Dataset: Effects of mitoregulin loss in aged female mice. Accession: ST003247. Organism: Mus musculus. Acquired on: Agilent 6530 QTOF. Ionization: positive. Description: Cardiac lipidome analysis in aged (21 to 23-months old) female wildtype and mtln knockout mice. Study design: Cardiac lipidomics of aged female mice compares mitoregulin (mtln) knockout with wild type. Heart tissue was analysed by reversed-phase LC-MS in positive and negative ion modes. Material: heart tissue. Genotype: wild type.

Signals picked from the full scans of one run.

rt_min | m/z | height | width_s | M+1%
3.70 | 654.334 | 2.2e5 | 4 | 33
3.70 | 724.411 | 5.7e4 | 4 | 40
3.70 | 738.426 | 4.7e4 | 4 | 43
3.70 | 659.288 | 3.4e4 | 4 | 36
3.75 | 365.266 | 2.6e4 | 5 | 22
3.79 | 453.319 | 1.4e5 | 5 | 26
3.79 | 448.364 | 3.2e4 | 5 | 27
3.81 | 354.337 | 7.0e4 | 8 | 24
3.83 | 282.279 | 2.6e4 | 6 | -
3.84 | 376.319 | 5.0e4 | 7 | 24
3.91 | 440.412 | 1.1e6 | 6 | 30
3.97 | 509.345 | 3.0e4 | 11 | 27
4.04 | 228.196 | 5.9e5 | 4 | 13
4.04 | 408.309 | 3.6e5 | 5 | 23
4.04 | 473.432 | 2.5e5 | 4 | 28
4.04 | 771.647 | 1.9e5 | 4 | 47
4.04 | 487.447 | 1.4e5 | 4 | 29
4.04 | 226.180 | 1.1e5 | 4 | -
4.04 | 793.628 | 1.1e5 | 4 | 46
4.04 | 244.191 | 5.1e4 | 4 | 15
4.04 | 431.384 | 4.8e4 | 5 | 26
4.04 | 424.282 | 4.4e4 | 6 | 24
4.04 | 270.243 | 3.1e4 | 4 | 18
4.04 | 227.204 | 3.1e4 | 4 | -
4.04 | 211.170 | 2.6e4 | 4 | 18
4.05 | 518.369 | 2.6e4 | 4 | 31
4.09 | 752.442 | 9.1e4 | 4 | 43
4.09 | 766.458 | 7.5e4 | 4 | 44
4.10 | 682.365 | 4.0e5 | 4 | 36
4.10 | 484.437 | 4.9e4 | 5 | -
4.16 | 228.196 | 5.3e5 | 4 | 13
4.16 | 771.647 | 3.1e5 | 4 | 46
4.16 | 473.432 | 3.0e5 | 4 | 28
4.16 | 244.190 | 2.1e5 | 4 | 14
4.16 | 487.448 | 1.7e5 | 5 | 29
4.16 | 226.180 | 1.3e5 | 4 | -
4.16 | 793.629 | 1.3e5 | 4 | 47
4.16 | 431.384 | 5.2e4 | 6 | 25
4.16 | 221.174 | 2.5e4 | 6 | -
4.16 | 211.169 | 2.4e4 | 6 | 16
4.17 | 250.178 | 2.9e4 | 7 | 16
4.17 | 733.950 | 2.6e4 | 5 | 83
4.24 | 512.396 | 2.6e4 | 5 | 35
4.28 | 421.293 | 3.4e4 | 4 | 25
4.28 | 399.311 | 2.7e4 | 5 | 25
4.44 | 332.292 | 3.5e4 | 4 | 22
4.45 | 357.336 | 1.6e5 | 4 | 24
4.45 | 279.305 | 1.2e5 | 4 | 21
4.45 | 379.318 | 9.3e4 | 5 | 23
4.45 | 339.326 | 5.3e4 | 4 | 24
4.45 | 297.315 | 5.1e4 | 4 | 22
4.45 | 111.117 | 2.4e4 | 4 | 10
4.47 | 310.311 | 4.1e5 | 4 | 20
4.47 | 619.614 | 1.7e5 | 4 | 43
4.55 | 381.298 | 3.0e4 | 4 | 22
4.55 | 739.606 | 3.0e4 | 4 | 44
4.57 | 355.284 | 2.8e4 | 4 | 24
4.61 | 336.326 | 1.6e5 | 4 | 22
4.69 | 716.402 | 1.9e5 | 4 | 49
4.69 | 786.480 | 7.8e4 | 4 | 55
4.69 | 800.494 | 2.6e4 | 4 | 60
4.70 | 357.300 | 3.7e4 | 4 | 25
4.70 | 379.282 | 3.6e4 | 4 | 22
4.73 | 391.285 | 6.2e4 | 6 | 26
4.73 | 413.267 | 4.4e4 | 6 | 25
4.75 | 468.443 | 7.7e5 | 5 | 31
4.79 | 371.317 | 1.0e5 | 4 | 23
4.79 | 393.299 | 6.3e4 | 6 | 23
4.87 | 723.589 | 8.1e4 | 5 | 43
4.87 | 362.299 | 6.1e4 | 5 | 48
4.92 | 722.432 | 8.5e4 | 4 | 42
4.92 | 708.416 | 7.5e4 | 4 | 41
4.92 | 638.337 | 6.5e4 | 4 | 36
4.92 | 643.293 | 3.9e4 | 4 | 37
4.92 | 756.504 | 3.8e4 | 4 | 45
5.00 | 584.453 | 8.0e4 | 4 | 37
5.00 | 512.467 | 3.5e4 | 5 | 32
5.00 | 407.350 | 2.9e4 | 4 | 27
5.05 | 350.342 | 2.5e5 | 4 | 23
5.07 | 723.590 | 1.2e5 | 5 | 45
5.07 | 362.299 | 5.3e4 | 6 | 47
5.09 | 540.428 | 1.4e6 | 5 | 36
5.13 | 312.327 | 3.6e4 | 4 | 20
5.14 | 649.661 | 5.0e4 | 4 | 46
5.18 | 675.679 | 4.8e6 | 5 | 50
5.18 | 338.343 | 4.5e6 | 5 | 24
5.18 | 355.369 | 2.8e4 | 5 | 28
5.19 | 360.325 | 1.0e5 | 7 | 24
5.19 | 697.659 | 7.9e4 | 6 | 47
5.19 | 344.350 | 5.3e4 | 6 | 24
5.19 | 681.686 | 5.3e4 | 6 | 44
5.50 | 130.159 | 3.9e4 | 200 | -
5.52 | 503.888 | 5.3e4 | 6 | 61
5.59 | 103.131 | 1.2e5 | 215 | -
5.61 | 801.553 | 2.8e4 | 4 | 70
5.65 | 102.128 | 1.5e6 | 235 | -
5.71 | 751.620 | 5.4e4 | 6 | 46
5.72 | 828.555 | 8.4e4 | 7 | 51
5.72 | 376.315 | 3.9e4 | 6 | 50
5.74 | 503.888 | 5.0e4 | 6 | 69
5.77 | 116.143 | 3.3e5 | 92 | 8
5.78 | 823.605 | 1.1e5 | 5 | 48
5.78 | 412.306 | 4.6e4 | 5 | 50
5.80 | 670.468 | 1.9e5 | 5 | 41
5.80 | 740.546 | 9.2e4 | 5 | 47
5.80 | 754.561 | 3.5e4 | 5 | 52
5.83 | 554.442 | 5.2e4 | 6 | 33
5.89 | 878.571 | 1.4e5 | 6 | 56
5.90 | 696.485 | 1.3e5 | 5 | 44
5.90 | 766.563 | 7.2e4 | 5 | 50
5.90 | 612.485 | 5.0e4 | 6 | 40
5.91 | 780.576 | 2.8e4 | 4 | 48
5.96 | 778.540 | 1.5e5 | 6 | 48
5.98 | 340.358 | 3.2e4 | 5 | 24
6.01 | 366.374 | 7.4e4 | 6 | 26
6.01 | 751.621 | 6.9e4 | 6 | 45
6.01 | 376.315 | 3.5e4 | 6 | 50
6.02 | 701.560 | 3.0e4 | 9 | 43
6.03 | 780.555 | 6.5e4 | 9 | 45
6.04 | 568.460 | 9.4e5 | 6 | 37
6.08 | 854.571 | 1.9e5 | 5 | 54
6.08 | 876.552 | 2.5e4 | 6 | 54
6.09 | 804.557 | 5.1e5 | 9 | 49
6.09 | 826.538 | 6.8e4 | 7 | 48
6.15 | 880.586 | 4.2e4 | 6 | 56
6.15 | 864.591 | 3.0e4 | 7 | 53
6.21 | 852.554 | 2.0e5 | 11 | 51
6.23 | 830.572 | 8.8e6 | 6 | 54
6.23 | 830.797 | 5.6e5 | 4 | 52
6.23 | 1660.133 | 2.8e5 | 5 | 109
6.23 | 832.936 | 3.2e4 | 6 | -
6.25 | 762.511 | 1.1e5 | 5 | 47
6.27 | 812.526 | 2.5e4 | 4 | 48
6.28 | 730.538 | 6.2e4 | 6 | 42
6.29 | 689.560 | 5.1e4 | 6 | 41
6.34 | 858.484 | 1.5e5 | 6 | 65
6.34 | 928.562 | 8.6e4 | 6 | 68
6.34 | 942.576 | 3.3e4 | 6 | 65
6.36 | 792.557 | 4.3e5 | 7 | 48
6.36 | 814.537 | 4.4e4 | 5 | 49
6.36 | 553.896 | 3.2e4 | 6 | 75
6.41 | 517.904 | 2.5e4 | 6 | 64
6.42 | 756.556 | 2.7e5 | 11 | 45
6.43 | 788.527 | 1.0e6 | 5 | 51
6.43 | 790.557 | 1.9e5 | 6 | -
6.43 | 810.511 | 4.9e4 | 6 | 47
6.43 | 1576.039 | 3.5e4 | 4 | 98
6.44 | 806.573 | 1.6e6 | 6 | 51
6.44 | 780.556 | 4.8e5 | 6 | 47
6.44 | 856.587 | 2.0e5 | 6 | 52
6.44 | 791.571 | 6.4e4 | 6 | -
6.47 | 828.552 | 5.5e4 | 9 | 49
6.49 | 832.586 | 2.9e5 | 6 | 48
6.50 | 818.571 | 2.3e5 | 7 | 50
6.51 | 764.552 | 4.1e4 | 16 | 44
6.56 | 814.574 | 1.3e5 | 7 | 49
6.57 | 782.573 | 1.1e6 | 6 | 51
6.57 | 804.553 | 1.1e5 | 8 | 46
6.61 | 698.500 | 1.4e5 | 5 | 43
6.61 | 768.570 | 1.1e5 | 5 | 47
6.67 | 816.587 | 5.4e4 | 9 | 49
6.68 | 725.559 | 5.6e4 | 3 | 43
6.68 | 517.905 | 2.4e4 | 4 | 67
6.69 | 744.556 | 5.0e4 | 5 | 45
6.69 | 776.550 | 4.8e4 | 4 | 57
6.69 | 794.571 | 4.7e4 | 6 | 45
6.69 | 822.602 | 3.0e4 | 4 | 52
6.70 | 703.579 | 1.4e6 | 5 | 46
6.70 | 828.554 | 1.1e5 | 4 | 51
6.70 | 759.589 | 3.6e4 | 4 | 43
6.72 | 1509.139 | 8.3e4 | 5 | 98
6.75 | 808.942 | 9.4e4 | 9 | -
6.76 | 806.575 | 2.3e7 | 9 | 58
6.76 | 1612.138 | 2.1e6 | 7 | 105
6.76 | 806.794 | 1.6e6 | 9 | -
6.76 | 808.802 | 2.2e5 | 9 | -
6.76 | 809.232 | 2.5e4 | 8 | -
6.81 | 772.531 | 2.2e5 | 6 | 45
6.81 | 1578.093 | 3.9e4 | 6 | 107
6.82 | 706.541 | 1.1e5 | 7 | 40
6.86 | 1638.149 | 3.7e5 | 6 | 106
6.86 | 738.649 | 1.6e5 | 8 | 41
6.87 | 1664.159 | 6.2e4 | 5 | 111
6.88 | 832.588 | 4.5e6 | 7 | 54
6.88 | 828.553 | 1.9e5 | 6 | 48
6.88 | 770.569 | 2.8e4 | 8 | 48
6.89 | 729.592 | 1.7e5 | 6 | 43
6.89 | 854.568 | 9.8e4 | 5 | 49
6.91 | 102.128 | 8.2e5 | 7 | 7
6.91 | 116.143 | 1.9e5 | 7 | 8
6.92 | 836.550 | 2.7e5 | 5 | 48
6.92 | 118.122 | 3.4e4 | 7 | 8
6.92 | 792.571 | 2.8e4 | 8 | -
6.93 | 732.557 | 4.9e5 | 6 | 42
6.93 | 369.352 | 4.9e4 | 9 | 30
6.94 | 604.370 | 1.1e5 | 6 | 49
6.94 | 1588.131 | 7.4e4 | 5 | 102
6.94 | 587.344 | 6.5e4 | 6 | 50
6.94 | 427.252 | 5.7e4 | 6 | 36
6.94 | 1570.084 | 4.2e4 | 5 | 96
